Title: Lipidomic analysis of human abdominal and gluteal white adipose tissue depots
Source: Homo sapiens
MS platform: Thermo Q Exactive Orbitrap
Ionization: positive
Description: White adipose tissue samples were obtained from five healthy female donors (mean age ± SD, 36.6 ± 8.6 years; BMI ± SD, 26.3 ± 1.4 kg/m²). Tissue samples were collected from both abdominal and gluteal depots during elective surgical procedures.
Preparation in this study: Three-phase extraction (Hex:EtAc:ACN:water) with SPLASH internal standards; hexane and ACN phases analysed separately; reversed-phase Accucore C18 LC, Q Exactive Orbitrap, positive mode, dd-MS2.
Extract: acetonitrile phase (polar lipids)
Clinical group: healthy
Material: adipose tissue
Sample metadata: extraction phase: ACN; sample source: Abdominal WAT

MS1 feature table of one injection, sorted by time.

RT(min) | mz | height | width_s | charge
11.19 | 821.0859 | 2.4e5 | 27 | -
11.19 | 902.5197 | 2.2e5 | 16 | -
11.19 | 908.5170 | 1.9e5 | 27 | -
11.19 | 935.5310 | 1.7e5 | 24 | -
11.19 | 791.0557 | 1.5e5 | 11 | -
11.19 | 399.7702 | 1.2e5 | 11 | -
11.19 | 598.5046 | 1.2e5 | 21 | -
11.19 | 615.4884 | 9.0e4 | 24 | -
11.23 | 759.0728 | 5.2e5 | 11 | -
11.23 | 848.5582 | 4.9e5 | 13 | 1
11.23 | 760.6995 | 3.6e5 | 19 | -
11.23 | 783.6351 | 3.5e5 | 16 | 1
11.23 | 858.5997 | 2.8e5 | 32 | 1
11.23 | 721.6467 | 2.1e5 | 16 | -
11.23 | 804.0597 | 1.5e5 | 13 | -
11.23 | 968.5580 | 1.5e5 | 13 | -
11.23 | 390.3222 | 1.3e5 | 155 | -
11.27 | 810.6808 | 3.2e5 | 11 | -
11.27 | 917.5614 | 2.3e5 | 13 | -
11.27 | 892.5283 | 2.1e5 | 16 | -
11.27 | 735.6431 | 2.0e5 | 13 | -
11.27 | 546.4563 | 1.8e5 | 11 | -
11.27 | 371.3276 | 8.8e4 | 93 | -
11.32 | 795.0697 | 3.0e5 | 19 | -
11.32 | 283.2638 | 2.1e5 | 1707 | -
11.32 | 831.6342 | 1.7e5 | 19 | -
11.32 | 768.0807 | 1.1e5 | 13 | -
11.32 | 527.4040 | 9.7e4 | 18 | -
11.36 | 770.5100 | 3.3e5 | 13 | -
11.36 | 573.4935 | 1.3e5 | 32 | -
11.41 | 766.5374 | 5.5e5 | 13 | -
11.45 | 747.5727 | 5.9e5 | 19 | -
11.45 | 782.6035 | 5.7e5 | 18 | 1
11.45 | 804.5830 | 2.2e5 | 16 | -
11.45 | 821.5813 | 2.1e5 | 27 | -
11.45 | 736.5271 | 1.9e5 | 11 | -
11.45 | 389.2548 | 1.1e5 | 72 | -
11.49 | 944.5604 | 5.3e5 | 19 | 1
11.49 | 786.6998 | 4.4e5 | 19 | -
11.49 | 762.5033 | 3.9e5 | 16 | 1
11.49 | 706.5751 | 3.8e5 | 21 | 1
11.49 | 688.5272 | 2.2e5 | 16 | -
11.49 | 1012.5429 | 2.2e5 | 19 | -
11.49 | 820.5813 | 2.2e5 | 35 | -
11.49 | 786.7208 | 2.1e5 | 19 | -
11.49 | 608.5257 | 2.0e5 | 11 | -
11.49 | 906.5524 | 1.3e5 | 19 | -
11.49 | 781.0865 | 1.1e5 | 11 | -
11.49 | 253.1803 | 9.8e4 | 34 | -
11.54 | 866.5398 | 5.1e5 | 18 | -
11.54 | 880.5072 | 3.6e5 | 13 | 1
11.54 | 365.2779 | 3.1e5 | 115 | -
11.54 | 948.4929 | 1.9e5 | 11 | -
11.54 | 928.5338 | 1.3e5 | 16 | -
11.54 | 1080.5326 | 1.2e5 | 13 | -
11.54 | 311.2578 | 7.5e4 | 21 | -
11.58 | 692.5208 | 1.6e5 | 11 | -
11.58 | 788.5633 | 1.5e5 | 16 | -
11.58 | 461.3287 | 1.1e5 | 269 | -
11.58 | 277.2166 | 8.6e4 | 50 | -
11.58 | 459.3034 | 7.6e4 | 40 | -
11.63 | 686.5592 | 1.8e5 | 19 | -
11.63 | 417.3021 | 9.5e4 | 385 | -
11.67 | 663.4961 | 2.3e5 | 11 | -
11.67 | 658.5427 | 1.7e5 | 11 | -
11.67 | 565.3894 | 8.1e4 | 24 | -
11.72 | 774.5451 | 5.9e5 | 13 | 1
11.72 | 586.5045 | 1.3e5 | 11 | -
11.72 | 369.4294 | 9.9e4 | 291 | -
11.72 | 575.4676 | 9.5e4 | 11 | -
11.76 | 521.3827 | 4.1e5 | 120 | -
11.76 | 358.2018 | 2.5e5 | 558 | -
11.76 | 493.3512 | 2.1e5 | 126 | -
11.76 | 591.4616 | 1.6e5 | 11 | -
11.76 | 439.3159 | 1.0e5 | 309 | -
11.76 | 640.3917 | 8.3e4 | 16 | -
11.76 | 513.4195 | 6.8e4 | 21 | -
11.80 | 856.5080 | 3.7e5 | 13 | 1
11.80 | 844.6080 | 2.9e5 | 16 | 1
11.80 | 820.5250 | 2.6e5 | 11 | -
11.80 | 924.4943 | 1.7e5 | 11 | -
11.80 | 537.3576 | 1.4e5 | 115 | -
11.80 | 550.4180 | 1.2e5 | 112 | -
11.80 | 294.2409 | 1.2e5 | 131 | -
11.80 | 376.3069 | 1.1e5 | 416 | -
11.80 | 637.4695 | 9.6e4 | 286 | -
11.80 | 439.1506 | 8.3e4 | 34 | -
11.89 | 834.5604 | 4.2e5 | 18 | 1
11.89 | 640.8957 | 7.8e4 | 26 | -
11.89 | 261.0929 | 7.7e4 | 21 | -
11.89 | 265.2166 | 6.9e4 | 24 | -
11.94 | 820.6223 | 4.6e5 | 34 | 1
11.94 | 575.4928 | 3.1e5 | 13 | -
11.94 | 822.6358 | 2.6e5 | 56 | 1
11.94 | 797.6553 | 2.1e5 | 32 | 1
11.94 | 772.5429 | 1.6e5 | 48 | -
11.94 | 902.5495 | 1.4e5 | 11 | -
11.94 | 414.1836 | 8.9e4 | 29 | -
11.94 | 255.1597 | 8.3e4 | 118 | -
11.94 | 356.9100 | 8.3e4 | 24 | -
11.94 | 573.8502 | 8.0e4 | 27 | -
11.94 | 404.3018 | 7.5e4 | 27 | -
11.94 | 306.8522 | 7.1e4 | 18 | -
11.94 | 457.2733 | 6.5e4 | 13 | -
11.94 | 385.8736 | 6.3e4 | 18 | -
11.98 | 824.6171 | 3.2e5 | 16 | 1
11.98 | 392.2661 | 1.5e5 | 199 | -
11.98 | 700.5753 | 1.1e5 | 42 | -
11.98 | 422.8829 | 1.0e5 | 29 | -
11.98 | 311.9296 | 9.9e4 | 27 | -
11.98 | 469.3935 | 9.2e4 | 21 | -
11.98 | 521.6583 | 8.9e4 | 19 | -
11.98 | 362.2906 | 6.8e4 | 24 | -
12.02 | 733.6228 | 3.4e5 | 21 | 1
12.02 | 385.2107 | 1.4e5 | 431 | -
12.02 | 505.8652 | 9.9e4 | 27 | -
12.02 | 410.8573 | 9.7e4 | 32 | -
12.02 | 290.8670 | 9.2e4 | 32 | -
12.02 | 358.8543 | 9.0e4 | 27 | -
12.02 | 692.8340 | 8.5e4 | 16 | -
12.02 | 493.1228 | 7.3e4 | 24 | -
12.07 | 808.5473 | 1.2e5 | 11 | -
12.07 | 718.6425 | 1.1e5 | 11 | -
12.07 | 454.2936 | 1.1e5 | 1276 | -
12.07 | 408.2311 | 9.6e4 | 283 | -
12.07 | 372.1369 | 9.4e4 | 462 | -
12.07 | 369.8883 | 8.1e4 | 24 | -
12.07 | 256.9626 | 7.3e4 | 16 | -
12.11 | 1146.3290 | 3.9e5 | 11 | 1
12.11 | 772.5205 | 3.5e5 | 13 | -
12.11 | 792.5527 | 2.2e5 | 11 | -
12.11 | 675.5189 | 2.0e5 | 29 | -
12.11 | 840.5721 | 1.3e5 | 11 | -
12.16 | 665.5133 | 1.9e5 | 13 | -
12.16 | 660.5577 | 1.2e5 | 16 | -
12.16 | 714.4713 | 1.0e5 | 324 | -
12.16 | 682.4879 | 9.8e4 | 40 | -
12.16 | 257.0999 | 7.9e4 | 16 | -
12.16 | 494.3546 | 7.0e4 | 48 | -
12.20 | 717.3878 | 5.5e5 | 13 | 1
12.20 | 584.5260 | 4.6e5 | 13 | 1
12.20 | 605.4549 | 3.4e5 | 11 | -
12.20 | 744.1716 | 3.1e5 | 16 | 1
12.20 | 670.5635 | 1.9e5 | 29 | -
12.20 | 522.3856 | 1.4e5 | 120 | -
12.20 | 836.5738 | 1.4e5 | 19 | -
12.20 | 474.3803 | 1.2e5 | 913 | -
12.20 | 476.3300 | 1.0e5 | 102 | -
12.20 | 376.2703 | 7.7e4 | 19 | -
12.20 | 824.7696 | 7.1e4 | 27 | -
12.20 | 285.2430 | 7.1e4 | 43 | -
12.25 | 453.4423 | 4.4e5 | 11 | -
12.25 | 932.4982 | 3.8e5 | 11 | 1
12.25 | 800.5584 | 3.5e5 | 13 | -
12.25 | 814.4961 | 2.6e5 | 16 | 1
12.25 | 881.5022 | 2.0e5 | 13 | -
12.25 | 266.1731 | 1.9e5 | 166 | -
12.25 | 696.6519 | 1.9e5 | 13 | -
12.25 | 854.4814 | 1.9e5 | 11 | -
12.25 | 659.2879 | 1.7e5 | 187 | -
12.25 | 860.5738 | 1.6e5 | 13 | -
12.25 | 1000.4873 | 1.5e5 | 13 | -
12.25 | 682.3654 | 1.3e5 | 136 | -
12.25 | 358.3688 | 1.2e5 | 309 | -
12.25 | 701.5332 | 1.1e5 | 21 | -
12.25 | 696.5801 | 1.1e5 | 26 | -
12.25 | 288.2540 | 1.0e5 | 1247 | -
12.25 | 257.1904 | 7.5e4 | 29 | -
12.29 | 352.2468 | 1.4e5 | 496 | -
12.33 | 676.5285 | 2.9e5 | 16 | -
12.33 | 684.5790 | 1.0e5 | 56 | -
12.38 | 657.4885 | 1.8e5 | 11 | -
12.42 | 732.5919 | 3.0e5 | 27 | 1
12.42 | 689.5348 | 1.4e5 | 59 | -
12.42 | 457.2742 | 7.5e4 | 155 | -
12.47 | 631.4711 | 2.9e5 | 11 | -
12.47 | 638.5731 | 1.4e5 | 24 | -
12.47 | 574.5421 | 1.3e5 | 16 | -
12.47 | 464.3751 | 1.1e5 | 221 | -
12.47 | 337.2745 | 1.0e5 | 14 | -
12.47 | 389.2552 | 8.9e4 | 14 | -
12.47 | 637.9711 | 7.4e4 | 22 | -
12.51 | 605.4771 | 5.8e5 | 27 | 1
12.51 | 600.5213 | 5.5e5 | 35 | 1
12.51 | 796.5867 | 4.8e5 | 14 | -
12.51 | 840.5118 | 3.3e5 | 14 | -
12.51 | 626.5376 | 2.7e5 | 19 | 1
12.51 | 631.4930 | 2.6e5 | 16 | -
12.51 | 908.4996 | 2.0e5 | 14 | -
12.51 | 621.4516 | 1.6e5 | 22 | -
12.51 | 527.4054 | 7.6e4 | 68 | -
12.56 | 939.7646 | 5.3e5 | 11 | 1
12.56 | 807.6369 | 2.5e5 | 16 | -
12.56 | 934.8100 | 2.2e5 | 11 | -
12.60 | 901.6383 | 1.2e5 | 19 | 1
12.65 | 968.7120 | 5.0e5 | 14 | 1
12.65 | 913.7477 | 2.6e5 | 14 | -
12.65 | 840.6454 | 1.2e5 | 16 | -
12.65 | 908.7913 | 1.0e5 | 11 | -
12.65 | 359.2055 | 7.9e4 | 35 | -
12.65 | 298.2462 | 7.1e4 | 24 | -
12.65 | 257.1000 | 6.6e4 | 35 | -
12.65 | 360.1514 | 6.3e4 | 98 | -
12.69 | 826.5742 | 2.1e5 | 16 | 1
12.69 | 772.5880 | 2.1e5 | 13 | 1
12.69 | 895.5781 | 1.9e5 | 16 | -
12.69 | 868.5576 | 1.6e5 | 13 | -
12.69 | 614.5369 | 1.2e5 | 46 | -
12.69 | 1014.5626 | 1.1e5 | 11 | -
12.69 | 315.2538 | 7.8e4 | 62 | -
12.69 | 306.8525 | 6.7e4 | 122 | -
12.74 | 778.5765 | 3.7e5 | 16 | -
12.74 | 788.5427 | 3.2e5 | 19 | 1
12.74 | 964.6794 | 2.1e5 | 11 | -
12.74 | 946.5762 | 2.0e5 | 19 | 1
12.78 | 502.4116 | 7.0e4 | 489 | -
12.78 | 363.2287 | 6.7e4 | 73 | -
12.83 | 776.5576 | 3.5e5 | 13 | 1
12.83 | 798.5396 | 2.1e5 | 13 | -
12.87 | 922.2924 | 5.2e5 | 11 | 1
12.87 | 728.5181 | 2.4e5 | 465 | -
12.87 | 324.2176 | 1.2e5 | 682 | -
12.87 | 799.6404 | 8.9e4 | 11 | -
12.92 | 807.5666 | 1.5e5 | 11 | -
12.92 | 738.6236 | 9.4e4 | 11 | -
12.92 | 615.9585 | 8.4e4 | 49 | -
12.92 | 300.2176 | 6.8e4 | 41 | -
12.96 | 716.5606 | 5.1e5 | 16 | 1
12.96 | 858.5226 | 2.6e5 | 14 | -
12.96 | 926.5100 | 1.6e5 | 11 | -
12.96 | 849.6087 | 1.3e5 | 16 | -
12.96 | 712.6106 | 9.8e4 | 106 | -
13.01 | 918.6968 | 4.5e5 | 14 | 1
13.01 | 875.6244 | 2.7e5 | 19 | 1
13.05 | 720.5545 | 1.2e5 | 14 | -
13.05 | 432.3331 | 6.5e4 | 54 | -
13.10 | 714.5896 | 1.9e5 | 19 | -
13.10 | 619.4925 | 1.5e5 | 14 | -
13.10 | 389.2551 | 7.0e4 | 33 | -
13.10 | 340.9324 | 5.8e4 | 33 | -
13.14 | 475.4160 | 3.9e5 | 14 | 1
13.14 | 776.6181 | 2.6e5 | 22 | 1
13.14 | 419.3530 | 1.4e5 | 11 | -
13.14 | 531.4784 | 1.3e5 | 11 | -
13.14 | 572.4353 | 1.1e5 | 11 | -
13.14 | 494.8312 | 6.9e4 | 265 | -
13.14 | 291.1954 | 6.3e4 | 44 | -
13.19 | 802.5743 | 1.8e5 | 11 | -
13.19 | 521.9935 | 7.4e4 | 27 | -
13.23 | 831.6971 | 2.7e5 | 19 | 1
13.23 | 259.1911 | 6.6e4 | 92 | -
13.28 | 825.6892 | 1.5e5 | 22 | -
13.28 | 572.8489 | 7.9e4 | 307 | -
13.28 | 372.0669 | 6.4e4 | 90 | -
13.28 | 728.6085 | 6.4e4 | 14 | -
13.28 | 464.8958 | 5.5e4 | 22 | -
13.33 | 896.7149 | 2.4e5 | 11 | -
13.33 | 901.6712 | 1.7e5 | 11 | -
13.33 | 385.8740 | 6.9e4 | 74 | -
13.33 | 306.2433 | 5.2e4 | 19 | -
13.37 | 850.6718 | 1.2e5 | 24 | -
13.37 | 414.1840 | 8.8e4 | 527 | -
13.37 | 480.8422 | 7.2e4 | 71 | -
13.42 | 986.7240 | 4.0e5 | 13 | 1
13.42 | 846.6245 | 3.1e5 | 19 | 1
13.42 | 436.8720 | 1.4e5 | 486 | -
13.42 | 426.8429 | 9.0e4 | 310 | -
13.42 | 868.6063 | 8.9e4 | 14 | -
13.42 | 822.6393 | 6.5e4 | 11 | -
13.46 | 802.6341 | 2.5e5 | 25 | 1
13.46 | 300.8961 | 2.3e5 | 507 | -
13.46 | 358.8548 | 1.0e5 | 372 | -
13.46 | 742.6208 | 8.2e4 | 19 | -
13.46 | 614.8205 | 6.9e4 | 19 | -
13.46 | 362.2912 | 6.8e4 | 30 | -
13.51 | 603.5236 | 4.0e5 | 14 | 1
13.51 | 365.1063 | 3.0e5 | 924 | -
13.51 | 818.1909 | 1.8e5 | 16 | 1
13.51 | 596.6112 | 1.8e5 | 11 | -
13.51 | 698.5945 | 1.7e5 | 35 | 1
13.51 | 756.6366 | 1.4e5 | 22 | -
13.51 | 424.8983 | 9.1e4 | 310 | -
13.51 | 401.2189 | 7.2e4 | 27 | -
13.51 | 342.8696 | 6.9e4 | 30 | -
13.55 | 339.2900 | 1.3e5 | 84 | -
13.55 | 504.8613 | 1.0e5 | 401 | -
13.55 | 782.6533 | 9.5e4 | 25 | -
13.55 | 317.8863 | 7.6e4 | 262 | -
13.55 | 483.9827 | 7.5e4 | 30 | -
13.55 | 709.8270 | 7.4e4 | 33 | -
13.55 | 257.1370 | 6.7e4 | 114 | -
13.55 | 838.8403 | 6.3e4 | 33 | -
13.60 | 1108.7757 | 4.0e5 | 14 | 1
13.60 | 662.5737 | 1.9e5 | 14 | -
13.60 | 363.3114 | 5.8e4 | 25 | -
13.64 | 780.5921 | 5.7e5 | 14 | 1
13.64 | 962.7237 | 2.7e5 | 14 | 1
13.64 | 577.5202 | 1.8e5 | 14 | -
13.64 | 994.7243 | 8.9e4 | 11 | -
13.64 | 505.3917 | 7.1e4 | 38 | -
13.64 | 314.2780 | 7.0e4 | 19 | -
13.64 | 261.0932 | 7.0e4 | 38 | -
13.69 | 842.5280 | 2.2e5 | 14 | -
13.69 | 805.6814 | 1.4e5 | 16 | -
13.69 | 826.6684 | 1.1e5 | 16 | -
13.69 | 492.8857 | 5.9e4 | 49 | -
13.74 | 821.6529 | 4.9e5 | 22 | 1
13.74 | 795.6397 | 3.0e5 | 16 | 1
13.74 | 299.0626 | 1.3e5 | 11 | -
13.74 | 824.6556 | 1.0e5 | 52 | -
13.74 | 889.6404 | 8.9e4 | 11 | -
13.74 | 476.3306 | 6.6e4 | 312 | -
13.74 | 683.6036 | 5.7e4 | 14 | -
13.78 | 591.4978 | 4.0e5 | 14 | 1
13.78 | 654.5691 | 2.0e5 | 54 | 1
13.78 | 586.5427 | 2.0e5 | 68 | -
13.78 | 551.5050 | 6.6e4 | 27 | -
13.78 | 421.3370 | 5.4e4 | 35 | -
13.82 | 628.5530 | 4.6e5 | 49 | 1
13.82 | 774.6349 | 3.9e5 | 25 | 1
13.82 | 633.5088 | 3.4e5 | 19 | 1
13.82 | 659.5248 | 1.4e5 | 19 | -
13.82 | 704.5555 | 1.4e5 | 22 | -
13.82 | 359.2058 | 6.9e4 | 197 | -
13.87 | 996.3126 | 2.9e5 | 11 | 1
13.87 | 941.7805 | 1.1e5 | 11 | -
13.87 | 936.8254 | 9.0e4 | 11 | -
13.87 | 389.2552 | 6.0e4 | 22 | -
13.92 | 748.6228 | 3.0e5 | 27 | 1
13.92 | 813.6239 | 1.0e5 | 33 | -
13.92 | 375.3229 | 6.1e4 | 36 | -
13.96 | 903.6564 | 2.7e5 | 19 | 1
13.96 | 757.5960 | 1.2e5 | 46 | -
13.96 | 971.6463 | 1.0e5 | 16 | -
13.96 | 893.6272 | 6.6e4 | 11 | -
13.96 | 293.1739 | 5.7e4 | 27 | -
14.01 | 946.7232 | 4.4e5 | 14 | 1
14.01 | 968.7035 | 1.7e5 | 11 | -
14.01 | 272.9452 | 1.1e5 | 647 | -
14.01 | 682.8076 | 5.6e4 | 14 | -
14.05 | 646.6155 | 4.7e5 | 11 | 1
14.05 | 668.5976 | 4.4e5 | 11 | 1
14.05 | 726.6256 | 9.5e4 | 71 | -
14.10 | 920.7137 | 2.1e5 | 11 | -
14.14 | 356.9104 | 7.6e4 | 324 | -
14.14 | 626.8470 | 6.2e4 | 44 | -
14.14 | 878.8168 | 5.2e4 | 25 | -
14.19 | 816.6494 | 3.3e5 | 30 | 1
14.19 | 792.6730 | 1.2e5 | 16 | -
14.19 | 615.9591 | 6.2e4 | 62 | -
14.23 | 766.6566 | 1.3e5 | 33 | 1
14.23 | 290.8673 | 1.0e5 | 411 | -
14.23 | 838.8399 | 7.0e4 | 25 | -
14.23 | 470.3337 | 5.5e4 | 22 | -
14.28 | 827.7021 | 5.7e5 | 35 | 1
14.28 | 521.6588 | 7.5e4 | 35 | -
14.28 | 271.1902 | 5.0e4 | 19 | -
14.33 | 740.6412 | 1.5e5 | 22 | -
14.33 | 774.6021 | 1.3e5 | 22 | 1
14.33 | 371.3277 | 7.5e4 | 438 | -
14.33 | 363.2286 | 6.8e4 | 38 | -
14.33 | 682.3653 | 6.7e4 | 62 | -
14.33 | 880.7629 | 6.3e4 | 16 | -
14.33 | 476.3082 | 5.8e4 | 43 | -
14.33 | 492.8858 | 5.8e4 | 19 | -
14.33 | 627.2391 | 5.2e4 | 22 | -
14.37 | 946.7265 | 3.1e5 | 11 | -
14.37 | 772.5452 | 1.5e5 | 524 | -
14.37 | 680.5834 | 1.4e5 | 19 | -
14.37 | 787.7315 | 1.4e5 | 19 | 1
14.37 | 791.6365 | 1.3e5 | 24 | -
14.37 | 681.4213 | 1.3e5 | 11 | -
14.37 | 685.5384 | 1.2e5 | 11 | -
14.37 | 935.6005 | 9.5e4 | 11 | -
14.37 | 825.6254 | 9.4e4 | 11 | -
14.37 | 813.7654 | 7.8e4 | 11 | -
14.37 | 593.9454 | 6.9e4 | 59 | -
14.37 | 516.3923 | 6.7e4 | 343 | -
14.37 | 615.4871 | 6.4e4 | 266 | -
14.37 | 328.0123 | 5.5e4 | 32 | -
14.41 | 945.6267 | 2.5e5 | 19 | 1
14.41 | 894.6312 | 1.7e5 | 19 | 1
14.41 | 647.5180 | 1.6e5 | 11 | -
14.41 | 1013.6147 | 1.5e5 | 16 | 1
14.41 | 867.6104 | 1.4e5 | 19 | 1
14.41 | 729.5218 | 9.5e4 | 393 | -
14.41 | 294.2411 | 7.7e4 | 24 | -
14.41 | 971.6452 | 7.4e4 | 11 | -
14.41 | 298.2462 | 6.0e4 | 32 | -
14.41 | 283.2270 | 6.0e4 | 43 | -
14.41 | 537.3575 | 5.8e4 | 24 | -
14.41 | 306.2433 | 5.7e4 | 46 | -
14.46 | 620.5995 | 4.3e5 | 11 | 1
14.46 | 642.5828 | 3.4e5 | 11 | 1
14.46 | 724.9684 | 6.9e4 | 175 | -
14.55 | 307.1906 | 6.0e4 | 54 | -
14.59 | 787.5434 | 1.8e5 | 11 | -
14.59 | 299.2225 | 6.6e4 | 384 | -
14.64 | 784.6684 | 4.1e5 | 13 | -
14.64 | 806.6501 | 2.8e5 | 13 | 1
